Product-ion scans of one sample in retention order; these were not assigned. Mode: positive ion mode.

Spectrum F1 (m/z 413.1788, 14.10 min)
170.172  37,
170.945  106,
175.022  38,
189.016  74,
190.074  83,
190.955  42,
254.147  30,
255.117  56,
271.152  30,
284.166  44,
301.075  1000,
302.105  134,
303.053  34,
307.334  63,
337.178  33,
365.335  42,
371.192  43,
372.085  31,
383.323  37,
393.333  141,
394.365  42,
395.272  33

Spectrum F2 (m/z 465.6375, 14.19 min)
157.142  64,
177.147  67,
203.147  82,
242.777  90,
267.193  55,
270.288  83,
335.089  82,
339.118  58,
341.214  81,
349.216  79,
351.247  309,
353.214  1000,
354.286  142,
355.170  107,
404.381  64,
421.285  71,
425.207  61,
439.492  107,
446.272  84,
447.185  60,
448.369  96,
449.217  173

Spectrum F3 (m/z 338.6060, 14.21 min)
121.125  37,
123.120  46,
125.130  71,
135.165  110,
149.112  180,
163.127  86,
170.180  43,
177.184  79,
195.135  46,
205.194  52,
219.246  74,
226.165  41,
233.248  45,
240.204  46,
247.185  64,
254.253  94,
268.116  41,
282.318  39,
303.298  838,
304.331  219,
321.297  1000,
322.243  145

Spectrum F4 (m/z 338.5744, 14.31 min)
121.139  51,
123.151  64,
125.126  46,
135.118  98,
137.130  50,
139.118  42,
149.144  96,
163.179  104,
177.156  88,
191.196  68,
195.183  43,
198.206  70,
205.201  72,
219.215  50,
240.235  48,
254.282  71,
268.270  48,
282.159  51,
303.285  1000,
304.268  224,
321.279  976,
322.251  279

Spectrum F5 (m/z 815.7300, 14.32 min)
429.195  183,
451.277  154,
547.319  137,
603.675  160,
632.664  142,
635.272  174,
715.549  157,
742.053  265,
746.366  243,
759.235  146,
770.497  179,
777.524  175,
786.961  154,
794.548  191,
796.460  299,
808.868  202,
809.242  184,
809.511  214,
810.718  175,
813.164  161,
813.695  1000,
814.047  588

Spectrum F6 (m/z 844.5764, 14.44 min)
389.358  81,
489.210  96,
553.291  108,
561.443  98,
563.340  179,
575.505  100,
640.404  109,
661.398  108,
679.390  103,
681.553  127,
749.415  90,
795.556  88,
807.457  113,
828.553  80,
837.151  214,
837.374  372,
837.640  592,
838.102  1000,
838.354  305,
838.739  400,
838.958  116,
840.972  93

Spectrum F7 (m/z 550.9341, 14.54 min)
296.299  80,
298.364  1000,
299.340  134,
313.300  40,
341.163  63,
343.155  86,
347.210  51,
363.366  39,
377.264  258,
378.335  75,
380.264  41,
405.281  54,
423.335  70,
426.992  39,
439.210  104,
461.278  113,
463.238  65,
491.142  42,
531.321  64,
533.427  76,
534.437  75,
549.373  67

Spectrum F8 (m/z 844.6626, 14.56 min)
447.353  165,
450.460  158,
503.271  230,
508.555  262,
563.023  271,
663.275  192,
677.465  163,
683.423  199,
700.366  153,
719.494  188,
742.945  179,
748.459  155,
807.583  170,
826.836  275,
827.866  207,
836.888  253,
837.530  666,
837.911  1000,
838.250  358,
838.601  349,
838.953  155,
842.707  432

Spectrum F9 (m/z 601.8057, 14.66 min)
175.044  108,
249.189  101,
345.173  93,
389.348  87,
436.086  130,
447.384  143,
475.181  116,
476.187  173,
483.362  1000,
484.213  199,
490.215  280,
491.419  99,
515.252  141,
523.280  143,
541.178  104,
546.319  195,
547.180  93,
555.209  98,
575.211  114,
582.434  110,
583.268  108,
584.354  108

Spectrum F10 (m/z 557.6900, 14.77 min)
249.089  125,
279.142  135,
298.254  163,
337.223  168,
371.177  128,
372.187  238,
403.167  144,
412.366  109,
414.195  220,
431.174  1000,
432.067  252,
433.191  152,
439.316  217,
440.242  113,
447.393  119,
459.195  402,
460.205  127,
470.453  123,
471.149  127,
513.236  152,
539.062  162,
540.399  142

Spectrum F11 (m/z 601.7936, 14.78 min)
213.998  72,
265.134  62,
331.169  63,
355.173  84,
377.303  209,
419.241  72,
466.155  62,
483.347  1000,
484.302  183,
489.295  167,
490.264  83,
499.238  89,
515.310  133,
523.324  199,
541.196  93,
545.325  130,
546.328  126,
559.303  110,
581.894  60,
582.272  127,
583.440  60,
584.465  100

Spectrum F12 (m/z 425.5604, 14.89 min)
143.021  241,
215.147  350,
228.122  417,
245.120  364,
265.077  495,
269.202  497,
281.044  265,
283.335  989,
301.150  278,
303.056  307,
339.075  370,
347.147  333,
367.120  267,
368.205  233,
379.178  433,
380.415  343,
382.398  246,
383.270  423,
397.268  713,
407.224  849,
408.192  1000,
409.236  417

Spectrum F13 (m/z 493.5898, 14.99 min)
186.991  32,
214.991  25,
233.022  45,
247.229  60,
312.303  25,
324.397  26,
330.241  27,
336.241  63,
379.258  359,
380.270  108,
381.242  1000,
382.268  138,
382.381  31,
428.085  44,
433.455  58,
448.272  31,
463.277  29,
464.929  47,
465.865  75,
467.303  27,
473.793  48,
475.232  47

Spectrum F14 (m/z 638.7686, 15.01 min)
196.100  643,
331.086  509,
351.272  524,
408.210  496,
410.312  874,
438.744  492,
503.285  469,
504.334  460,
511.334  469,
527.321  558,
554.773  457,
596.349  649,
603.292  1000,
608.553  659,
609.304  646,
619.249  520,
620.186  460,
620.444  563,
621.422  578,
621.622  582,
631.115  548,
633.711  596

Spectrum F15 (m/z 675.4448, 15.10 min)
284.957  46,
290.691  46,
329.106  60,
335.152  43,
336.156  38,
389.113  296,
390.073  73,
419.140  161,
454.240  45,
479.870  56,
541.310  289,
542.267  105,
563.235  82,
564.145  52,
578.209  39,
657.310  89,
662.752  36,
670.491  38,
672.697  233,
673.051  1000,
673.395  556,
673.774  131

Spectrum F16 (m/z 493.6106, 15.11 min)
239.030  83,
256.305  73,
261.147  60,
299.084  75,
324.287  78,
379.245  494,
380.228  72,
381.300  1000,
382.283  198,
383.146  87,
385.428  86,
404.959  66,
420.022  80,
431.231  68,
447.199  290,
456.492  56,
464.387  108,
472.181  67,
473.184  78,
474.426  86,
475.202  142,
476.256  94

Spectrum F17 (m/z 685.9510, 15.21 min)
259.052  80,
359.147  271,
405.271  121,
429.271  70,
467.241  482,
467.744  120,
545.401  673,
545.839  787,
567.837  256,
583.272  238,
589.428  158,
599.022  233,
612.334  340,
627.928  492,
661.458  164,
668.241  730,
669.678  1000

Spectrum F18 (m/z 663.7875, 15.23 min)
495.236  183,
496.249  52,
551.284  671,
552.267  222,
553.335  42,
607.307  1000,
608.245  374,
609.268  60,
657.998  22,
662.265  26

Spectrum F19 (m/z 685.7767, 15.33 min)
234.147  342,
238.927  110,
253.116  480,
278.147  168,
412.272  197,
446.240  162,
455.960  885,
467.334  734,
487.239  127,
508.998  155,
545.616  290,
598.176  117,
619.220  1000,
624.338  99,
627.366  181,
629.335  451,
640.371  528,
655.304  257,
659.211  117,
680.834  799,
681.388  627,
683.367  440

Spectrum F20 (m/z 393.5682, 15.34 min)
171.087  27,
173.105  41,
185.202  29,
199.149  72,
211.123  74,
212.218  30,
225.167  35,
241.115  33,
251.173  74,
253.127  33,
265.192  29,
267.171  183,
268.146  1000,
269.140  364,
270.163  68,
283.221  55,
291.169  41,
309.245  63,
323.231  30,
335.261  137,
336.231  42,
375.263  50

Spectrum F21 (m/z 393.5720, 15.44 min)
173.115  23,
195.108  28,
199.110  88,
211.149  82,
213.110  27,
215.109  24,
227.219  34,
237.112  31,
241.170  34,
251.186  71,
253.152  41,
265.142  42,
267.153  218,
268.146  1000,
269.143  443,
270.126  90,
283.220  31,
291.183  54,
309.148  48,
323.169  28,
335.253  182,
375.241  43

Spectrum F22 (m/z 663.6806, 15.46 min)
336.151  25,
495.234  135,
496.230  45,
497.247  25,
549.216  25,
551.273  579,
552.273  217,
553.239  45,
607.317  1000,
608.278  386,
609.333  36

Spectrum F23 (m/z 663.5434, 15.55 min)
233.112  31,
336.135  52,
337.111  26,
449.206  33,
495.236  161,
496.228  70,
541.132  20,
549.230  104,
550.248  45,
551.298  703,
552.267  306,
553.303  39,
606.897  32,
607.332  1000,
608.286  453,
612.326  27,
655.641  30,
658.029  24,
659.093  60,
660.571  25,
661.455  27

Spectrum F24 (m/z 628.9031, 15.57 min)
293.053  313,
331.216  288,
354.334  230,
371.147  254,
380.166  383,
389.236  230,
404.201  267,
447.246  250,
495.741  191,
496.710  211,
506.282  409,
516.109  256,
517.225  213,
554.227  250,
555.303  210,
574.241  210,
582.260  262,
603.366  200,
620.800  228,
621.197  1000,
621.514  349,
621.917  831

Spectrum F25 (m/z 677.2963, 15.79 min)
335.272  106,
336.119  309,
337.104  92,
350.239  125,
383.048  136,
395.216  83,
446.324  75,
465.167  106,
549.400  142,
553.389  90,
563.230  260,
564.223  91,
565.269  87,
601.290  143,
646.053  142,
647.999  118,
657.331  136,
658.500  76,
659.339  94,
659.645  86,
669.993  115,
675.374  1000

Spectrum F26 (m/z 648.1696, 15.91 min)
191.990  290,
273.140  331,
302.113  303,
305.836  374,
376.115  383,
379.807  266,
380.212  266,
389.202  342,
429.131  317,
438.741  284,
448.741  542,
487.309  386,
496.212  258,
516.242  355,
603.247  472,
621.387  425,
631.338  474,
639.879  327,
640.254  808,
640.622  806,
641.037  1000,
641.276  260

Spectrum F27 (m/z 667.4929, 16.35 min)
291.091  379,
314.168  427,
371.147  627,
379.116  340,
389.294  361,
409.269  376,
466.709  338,
525.211  300,
526.397  327,
545.366  273,
545.805  319,
554.335  262,
621.278  473,
622.272  320,
632.741  424,
633.272  282,
659.792  592,
660.055  433,
660.472  1000,
665.437  464

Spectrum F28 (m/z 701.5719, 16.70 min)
332.241  667,
335.218  640,
373.209  495,
380.201  877,
429.247  503,
475.223  453,
480.303  423,
489.272  891,
509.290  389,
553.303  453,
582.240  389,
606.289  400,
618.397  1000,
636.460  403,
676.616  639,
677.338  479,
677.867  425,
679.463  436,
681.304  404,
693.245  621,
694.022  509,
694.584  813

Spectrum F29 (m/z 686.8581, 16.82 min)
244.272  283,
302.178  343,
371.256  378,
387.152  276,
389.230  609,
487.271  321,
516.357  460,
524.255  393,
537.279  375,
586.377  1000,
587.322  653,
621.337  437,
627.464  341,
640.402  618,
648.804  294,
667.213  317,
678.391  596,
678.808  292,
679.338  961,
679.660  283,
684.248  345,
684.641  750

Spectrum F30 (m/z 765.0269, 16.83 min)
387.147  477,
413.133  623,
414.245  756,
437.741  666,
447.119  582,
497.281  718,
546.773  467,
561.719  544,
562.834  439,
584.314  416,
687.370  418,
691.084  797,
699.334  489,
706.334  469,
728.428  1000,
739.454  533,
746.678  426,
747.117  525,
747.432  688,
759.368  480,
759.809  560,
761.130  641

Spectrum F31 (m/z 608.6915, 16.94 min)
265.269  379,
298.241  686,
306.866  611,
337.178  367,
349.178  586,
354.380  796,
361.116  442,
388.147  459,
433.063  500,
452.836  1000,
460.211  398,
533.300  515,
537.240  348,
538.303  348,
551.263  706,
564.116  808,
564.408  357,
576.274  668,
589.357  908,
590.472  487,
592.402  903,
606.470  495

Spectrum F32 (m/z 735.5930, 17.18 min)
366.274  519,
389.308  584,
395.744  523,
409.248  427,
423.209  374,
503.189  554,
525.338  415,
538.334  405,
599.397  380,
632.721  492,
696.128  576,
696.772  463,
697.428  503,
702.085  623,
706.405  740,
717.667  508,
718.070  630,
719.053  619,
725.710  461,
730.773  465,
732.100  587,
732.898  1000

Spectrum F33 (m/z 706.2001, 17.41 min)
231.964  592,
233.992  343,
301.928  391,
371.209  413,
380.733  603,
409.262  1000,
445.282  479,
447.252  546,
503.272  335,
505.331  807,
506.359  354,
524.861  594,
603.897  362,
605.679  340,
611.327  570,
688.335  486,
696.772  485,
698.164  410,
698.646  797

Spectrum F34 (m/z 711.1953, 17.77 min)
319.083  127,
447.262  125,
454.483  187,
473.696  117,
503.196  124,
562.878  133,
653.204  190,
654.235  165,
655.249  342,
664.376  222,
679.427  144,
690.750  110,
692.632  197,
693.258  903,
694.228  792,
695.262  1000,
696.297  440,
699.928  133,
706.728  162,
707.097  168,
708.093  122,
709.416  666

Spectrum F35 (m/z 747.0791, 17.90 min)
255.068  608,
291.096  590,
329.393  377,
419.270  675,
424.181  399,
517.193  427,
539.208  536,
655.339  542,
673.267  460,
677.343  469,
704.318  535,
727.660  451,
729.292  386,
730.782  434,
731.410  418,
737.344  506,
741.700  597,
742.845  520,
743.654  1000,
743.973  388,
744.378  431,
744.751  475

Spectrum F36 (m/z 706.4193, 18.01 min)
405.221  502,
425.379  655,
467.778  626,
485.461  536,
514.147  698,
557.553  546,
562.120  442,
563.499  1000,
653.174  486,
663.802  830,
664.262  662,
679.319  445,
684.386  457,
686.507  555,
687.186  877,
687.545  455,
687.775  813,
688.530  641,
689.279  457,
694.527  588,
697.711  582,
704.363  444

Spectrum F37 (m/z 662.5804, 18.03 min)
218.083  38,
336.142  344,
337.137  54,
354.198  46,
449.262  164,
450.282  50,
495.232  201,
496.273  50,
549.285  525,
550.285  184,
551.250  820,
552.235  123,
607.320  1000,
608.285  158,
647.283  29,
650.072  26

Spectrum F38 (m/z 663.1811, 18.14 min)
218.046  27,
336.158  284,
337.115  56,
338.142  27,
354.138  38,
356.271  24,
449.248  95,
450.251  26,
495.213  125,
496.246  59,
549.282  381,
550.279  155,
551.265  668,
552.280  221,
606.263  21,
607.319  1000,
607.832  33,
608.281  316,
640.244  20,
641.175  20,
647.325  93,
648.332  38

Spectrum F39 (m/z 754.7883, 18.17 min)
513.527  142,
568.299  186,
621.297  151,
694.369  181,
697.487  250,
704.210  167,
706.454  305,
708.233  226,
708.547  145,
709.479  137,
710.348  180,
711.286  1000,
712.279  973,
713.156  146,
726.134  142,
735.139  137,
735.567  133,
736.444  313,
737.362  169,
739.711  139,
745.394  155,
748.805  124

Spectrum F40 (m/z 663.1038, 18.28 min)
236.144  22,
336.202  204,
337.164  75,
449.238  50,
450.214  33,
495.259  132,
496.238  70,
549.282  392,
550.295  116,
551.249  639,
551.400  71,
551.679  24,
552.225  260,
607.293  1000,
608.283  362,
615.483  22,
647.334  118,
648.358  68

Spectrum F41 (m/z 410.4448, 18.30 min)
134.139  31,
162.080  273,
163.028  25,
190.057  599,
191.057  111,
283.180  1000,
284.129  178,
288.312  41,
289.075  247,
289.968  25,
318.674  24,
382.962  122,
383.382  57,
383.970  52,
386.904  23,
387.318  24,
388.161  29,
388.969  52,
391.046  27,
392.170  25,
392.981  23,
393.312  59

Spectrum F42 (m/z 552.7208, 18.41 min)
359.874  115,
361.882  1000,
362.890  138,
455.218  107,
471.660  111,
473.086  63,
489.712  92,
490.872  77,
491.138  113,
491.452  116,
491.920  249,
492.146  65,
492.372  94,
492.786  96,
493.300  195,
493.597  118,
494.412  94,
500.537  62,
521.170  107,
523.201  172,
523.482  89,
523.909  126

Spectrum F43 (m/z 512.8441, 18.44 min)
385.023  1000,
435.222  635,
437.201  560,
455.263  688,
471.704  515,
484.321  452,
484.700  501,
485.695  480,
486.168  499,
486.830  526,
487.323  380,
488.789  476,
490.101  397,
490.510  622,
490.928  531,
491.240  404,
491.493  608,
491.708  407,
492.869  419,
493.334  691,
503.749  402,
505.524  384

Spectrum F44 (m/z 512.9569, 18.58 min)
384.993  554,
435.160  417,
437.140  1000,
455.267  922,
471.674  559,
474.872  559,
485.334  472,
485.751  830,
486.091  396,
486.429  388,
488.306  730,
490.549  573,
491.802  439,
492.080  702,
492.543  577,
493.055  449,
493.808  520,
494.059  443,
495.042  450,
496.159  409,
504.508  498,
506.737  493

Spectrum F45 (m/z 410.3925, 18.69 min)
134.090  58,
162.106  429,
190.051  675,
191.050  68,
271.166  57,
283.164  1000,
284.122  180,
288.274  41,
289.078  267,
290.208  63,
318.735  45,
336.097  63,
367.278  31,
382.968  148,
383.412  36,
383.917  70,
384.469  40,
386.254  48,
387.037  39,
388.365  31,
392.252  32,
393.213  38

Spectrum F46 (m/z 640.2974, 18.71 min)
196.142  1000,
197.115  92,
214.098  374,
427.184  110,
428.067  68,
445.213  80,
527.243  280,
528.256  124,
540.805  94,
542.583  60,
580.690  81,
588.933  63,
592.463  72,
592.791  84,
593.696  151,
594.740  100,
595.602  121,
612.025  58,
612.269  77,
613.359  107,
622.362  90,
640.295  196

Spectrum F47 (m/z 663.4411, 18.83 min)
336.137  78,
337.188  41,
449.356  22,
495.203  145,
495.382  32,
496.205  77,
549.286  193,
550.292  114,
551.281  579,
552.284  261,
588.089  21,
607.304  1000,
607.803  26,
608.297  355,
616.639  24,
617.553  33,
618.553  22,
638.494  21,
646.157  22,
647.355  150,
648.293  89

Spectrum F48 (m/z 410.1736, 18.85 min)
134.116  103,
162.068  356,
190.057  681,
191.062  101,
231.183  47,
283.172  1000,
284.071  127,
288.962  277,
318.729  52,
336.125  89,
346.951  77,
366.177  50,
379.130  51,
382.998  164,
383.674  46,
386.967  64,
387.395  61,
387.983  83,
388.706  77,
389.194  82,
389.969  67,
398.822  49

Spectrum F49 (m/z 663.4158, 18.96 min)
336.072  49,
449.228  66,
495.215  147,
495.418  26,
496.232  72,
496.657  21,
549.242  113,
550.245  80,
550.763  25,
551.264  705,
551.680  24,
552.264  248,
552.414  39,
607.292  1000,
608.278  388,
615.581  22,
617.493  31,
641.950  38,
646.127  39,
647.317  150,
648.339  77,
649.384  57

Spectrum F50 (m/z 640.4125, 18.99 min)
186.170  120,
196.113  1000,
197.108  209,
214.148  373,
310.152  72,
427.181  241,
428.229  119,
445.067  95,
527.210  349,
528.407  92,
539.645  77,
567.664  80,
577.127  74,
578.643  90,
581.622  96,
592.547  96,
594.595  123,
595.755  91,
604.762  84,
612.311  177,
613.267  134,
619.074  91

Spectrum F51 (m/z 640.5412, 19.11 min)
186.240  57,
196.091  1000,
197.158  172,
214.098  298,
251.115  42,
398.666  57,
426.967  40,
427.180  156,
427.343  44,
428.244  98,
444.775  39,
445.133  61,
527.190  297,
528.171  90,
566.965  136,
567.618  73,
570.456  49,
590.866  32,
611.589  40,
612.236  104,
621.336  45,
636.819  42

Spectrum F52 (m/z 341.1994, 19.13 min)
116.960  194,
121.107  302,
123.154  452,
131.053  117,
137.159  392,
138.045  149,
151.169  154,
154.842  95,
201.209  125,
205.119  113,
249.241  174,
265.201  302,
266.303  173,
269.209  89,
282.084  93,
283.991  104,
285.234  1000,
286.210  86,
304.170  109,
322.220  197,
330.132  90,
335.988  115

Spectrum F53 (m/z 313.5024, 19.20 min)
109.098  641,
111.053  102,
113.070  178,
123.123  390,
125.147  96,
137.114  294,
141.084  92,
179.209  86,
193.084  90,
238.935  257,
239.118  560,
255.209  77,
256.912  166,
257.209  1000,
275.025  100,
275.835  89,
286.835  82,
293.801  123,
295.733  280,
296.118  143,
297.145  87,
297.787  81

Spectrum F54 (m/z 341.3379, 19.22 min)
123.060  111,
125.090  212,
137.162  217,
145.182  89,
173.171  102,
201.023  97,
206.084  124,
228.928  98,
245.218  195,
248.272  108,
266.805  86,
267.237  129,
275.834  127,
283.991  86,
285.218  1000,
286.252  247,
293.862  96,
314.929  111,
322.298  90,
323.177  124,
325.868  107,
329.105  175

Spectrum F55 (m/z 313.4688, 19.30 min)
103.040  446,
109.135  1000,
111.070  348,
123.159  633,
125.061  355,
137.108  264,
147.115  189,
151.098  189,
173.164  173,
201.053  250,
211.178  161,
239.167  294,
240.253  290,
244.116  183,
257.174  783,
258.150  219,
265.928  162,
272.803  206,
292.022  187,
294.153  278,
294.866  150,
310.178  160

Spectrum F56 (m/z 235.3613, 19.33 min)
149.053  246,
163.053  160,
173.053  162,
175.084  203,
188.966  159,
189.149  349,
189.914  972,
191.093  168,
192.990  118,
193.887  134,
198.154  122,
203.846  396,
206.986  1000,
208.053  412,
213.949  142,
214.806  174,
215.928  115,
217.028  651,
217.945  118,
220.075  331,
221.021  125,
224.959  135

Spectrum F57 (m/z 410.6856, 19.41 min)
134.049  72,
162.084  231,
163.115  530,
172.959  289,
178.120  362,
190.082  726,
230.116  747,
237.178  395,
244.147  290,
283.063  805,
283.286  204,
284.158  480,
288.722  622,
330.180  546,
335.145  169,
354.210  1000,
367.301  229,
379.434  448,
383.865  292,
388.327  26,
393.239  186,
397.991  298

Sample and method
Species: Fungi
Mass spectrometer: amaZon X
Preparation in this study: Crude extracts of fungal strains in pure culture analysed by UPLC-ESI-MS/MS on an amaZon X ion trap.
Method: UPLC-ESI-MS/MS, amaZon X
Setting: root endosphere isolate
Material: crude extract of pure fungal culture
Title: Metabolomics-based chemotaxonomy of root endophytic fungi - UPLC-ESI-MS/MS dataset
